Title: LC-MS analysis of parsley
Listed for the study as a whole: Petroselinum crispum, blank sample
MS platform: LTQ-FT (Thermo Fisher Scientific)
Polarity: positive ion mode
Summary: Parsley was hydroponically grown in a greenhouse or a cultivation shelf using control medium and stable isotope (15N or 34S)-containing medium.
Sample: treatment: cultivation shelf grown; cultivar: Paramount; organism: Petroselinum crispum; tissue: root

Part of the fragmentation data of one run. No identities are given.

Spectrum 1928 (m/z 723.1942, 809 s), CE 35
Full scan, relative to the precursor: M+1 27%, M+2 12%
peak_mz:
232.199 381.089 532.063 560.470 561.410 574.461 688.019 704.395
height:
34 91 34 84 94 100 76 51

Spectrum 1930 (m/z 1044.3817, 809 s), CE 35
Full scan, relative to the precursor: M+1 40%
peak_mz:
318.042 397.361 719.960 777.877 823.506 912.155 1026.605
height:
67 49 33 12 100 33 28

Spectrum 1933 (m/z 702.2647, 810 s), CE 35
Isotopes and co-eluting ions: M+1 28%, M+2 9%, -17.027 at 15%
peak_mz:
480.027
height:
100

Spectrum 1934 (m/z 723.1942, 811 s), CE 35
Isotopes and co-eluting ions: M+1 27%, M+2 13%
peak_mz:
358.142 360.065 375.169 440.988 452.005 470.484 500.693 522.278 532.793 558.549 559.429 560.607 561.649 704.521 705.310
height:
49 11 17 41 26 20 80 22 18 37 100 39 12 25 23

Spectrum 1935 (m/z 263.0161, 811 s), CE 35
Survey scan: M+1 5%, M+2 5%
peak_mz:
88.038 129.044 130.005 134.072 147.085 201.923 209.107 210.201 217.197 227.024 228.022 245.154
height:
5 3 16 4 7 5 4 7 35 36 18 100

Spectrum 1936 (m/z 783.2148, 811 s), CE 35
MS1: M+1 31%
peak_mz:
441.160 570.232
height:
100 35

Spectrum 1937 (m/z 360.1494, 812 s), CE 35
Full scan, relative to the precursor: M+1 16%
peak_mz:
180.091 197.904 276.807 307.105 324.179 324.918 326.101 342.789 343.845
height:
7 4 5 4 16 72 14 100 15

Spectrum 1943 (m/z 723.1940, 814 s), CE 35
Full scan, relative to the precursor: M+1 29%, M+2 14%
peak_mz:
357.969 359.352 360.193 366.193 441.041 470.763 543.226 558.393 560.380 602.454 704.528
height:
16 35 16 17 84 8 25 8 75 100 20

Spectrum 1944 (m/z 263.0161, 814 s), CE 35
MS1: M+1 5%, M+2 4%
peak_mz:
102.017 130.071 146.963 148.029 199.197 210.084 217.115 227.203 228.031 245.148
height:
3 12 7 15 6 4 29 21 18 100

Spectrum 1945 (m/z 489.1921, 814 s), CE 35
peak_mz:
146.087 147.098 210.977 240.196 244.175 254.914 259.301 260.197 262.252 312.283 318.988 341.194 373.455 374.348 390.943 393.449 399.046 410.071 426.226 458.406 470.437 471.419 472.377
height:
4 100 3 14 6 3 4 4 4 9 10 7 7 17 5 14 4 13 9 5 30 37 5

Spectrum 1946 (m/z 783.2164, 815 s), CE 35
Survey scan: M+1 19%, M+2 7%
peak_mz:
276.858 355.052 619.946 678.485
height:
100 55 44 20

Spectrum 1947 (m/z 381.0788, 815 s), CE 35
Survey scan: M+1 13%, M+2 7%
peak_mz:
200.970 202.116 218.989 220.083 363.129 364.234
height:
96 10 100 5 5 3

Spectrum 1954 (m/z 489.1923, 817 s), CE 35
peak_mz:
146.991 251.001 279.132 293.029 323.362 338.246 341.169 352.278 359.225 369.176 373.394 374.011 398.770 401.347 408.228 426.219 457.352 458.512 470.167 471.388 472.429
height:
64 23 7 5 7 10 12 15 15 33 44 10 34 45 17 9 10 34 68 100 31

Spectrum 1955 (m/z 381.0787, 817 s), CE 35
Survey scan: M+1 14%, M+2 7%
peak_mz:
200.966 202.031 218.998 220.043 363.343
height:
64 12 100 6 4

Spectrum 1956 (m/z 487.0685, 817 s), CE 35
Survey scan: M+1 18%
peak_mz:
205.203 227.108 243.052 245.247 260.133 261.021 276.109 277.030 306.959 315.033 325.154 336.776 357.186 363.177 366.253 373.413 379.281 380.996 396.984 409.420 450.157 456.442 469.682 470.480
height:
8 8 7 12 19 7 8 18 25 9 11 7 11 4 13 13 6 8 100 4 8 13 13 8

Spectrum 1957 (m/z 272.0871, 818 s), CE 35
peak_mz:
109.980 156.010 226.071 254.012
height:
16 100 64 67

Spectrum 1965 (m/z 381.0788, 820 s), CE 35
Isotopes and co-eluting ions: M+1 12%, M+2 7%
peak_mz:
200.980 219.007 234.121 261.057 285.229 291.111 321.073 335.191 349.204 363.208
height:
97 100 3 7 4 7 18 4 4 11

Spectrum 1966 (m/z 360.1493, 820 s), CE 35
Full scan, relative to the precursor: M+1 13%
peak_mz:
127.052 144.919 180.037 198.026 258.870 289.089 306.918 324.126 324.957 342.165 342.875
height:
5 3 7 6 6 16 15 14 100 9 72

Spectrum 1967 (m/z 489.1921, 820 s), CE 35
peak_mz:
147.044 188.153 208.192 262.213 286.085 302.332 308.987 318.087 323.863 326.936 344.036 347.150 361.120 362.108 368.153 373.315 374.460 376.403 378.062 379.230 398.936 401.179 429.012 470.287 471.297 472.464
height:
100 7 4 11 16 14 9 48 16 16 7 12 6 30 30 14 7 5 16 26 14 14 22 58 100 17

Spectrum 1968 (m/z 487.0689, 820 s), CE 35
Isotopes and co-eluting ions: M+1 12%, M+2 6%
peak_mz:
142.997 234.838 242.955 245.182 246.312 260.216 270.949 307.052 323.097 325.042 337.065 352.389 354.923 359.152 366.098 372.332 396.932 406.971 423.049 425.440 432.880 468.343 469.480 470.185
height:
6 12 10 100 6 4 6 24 4 12 20 6 5 5 4 5 87 5 4 15 4 58 47 5

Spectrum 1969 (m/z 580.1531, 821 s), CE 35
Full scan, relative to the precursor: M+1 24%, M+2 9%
peak_mz:
221.091 237.963
height:
5 100

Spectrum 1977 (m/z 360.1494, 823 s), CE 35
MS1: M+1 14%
peak_mz:
127.010 136.011 145.029 162.960 180.110 198.107 259.113 288.352 289.020 307.040 324.245 324.906 342.272 343.002
height:
6 4 4 6 7 7 4 3 17 11 24 100 17 71

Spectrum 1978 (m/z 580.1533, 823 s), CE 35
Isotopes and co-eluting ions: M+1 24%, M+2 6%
peak_mz:
202.046 220.891 238.095
height:
4 5 100

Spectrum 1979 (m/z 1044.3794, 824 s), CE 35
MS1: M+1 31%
peak_mz:
528.026 569.411 587.536 660.481 690.343 822.525 893.744 911.203 1025.841
height:
49 77 57 97 85 41 64 100 52

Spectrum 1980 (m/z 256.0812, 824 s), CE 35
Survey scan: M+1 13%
peak_mz:
123.932
height:
100

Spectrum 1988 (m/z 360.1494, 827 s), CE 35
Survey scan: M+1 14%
peak_mz:
126.889 135.931 144.925 162.904 179.986 198.070 258.829 276.737 289.145 306.937 324.117 324.914 341.383 342.192 342.863
height:
4 5 4 5 4 5 5 5 13 13 17 100 4 8 76

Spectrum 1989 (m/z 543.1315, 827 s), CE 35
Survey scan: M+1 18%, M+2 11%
peak_mz:
363.134 381.207
height:
5 100

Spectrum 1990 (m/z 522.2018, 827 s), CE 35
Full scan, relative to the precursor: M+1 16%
peak_mz:
162.986 224.952 289.064 325.093 342.231 342.921 486.793 503.535 504.505
height:
6 3 8 99 24 100 8 8 8

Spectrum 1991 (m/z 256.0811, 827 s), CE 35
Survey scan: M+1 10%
peak_mz:
123.919
height:
100

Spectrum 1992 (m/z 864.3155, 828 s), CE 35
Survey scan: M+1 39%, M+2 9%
peak_mz:
380.032 437.520 503.863 640.401 714.546 717.131 810.031
height:
27 12 11 48 9 15 100
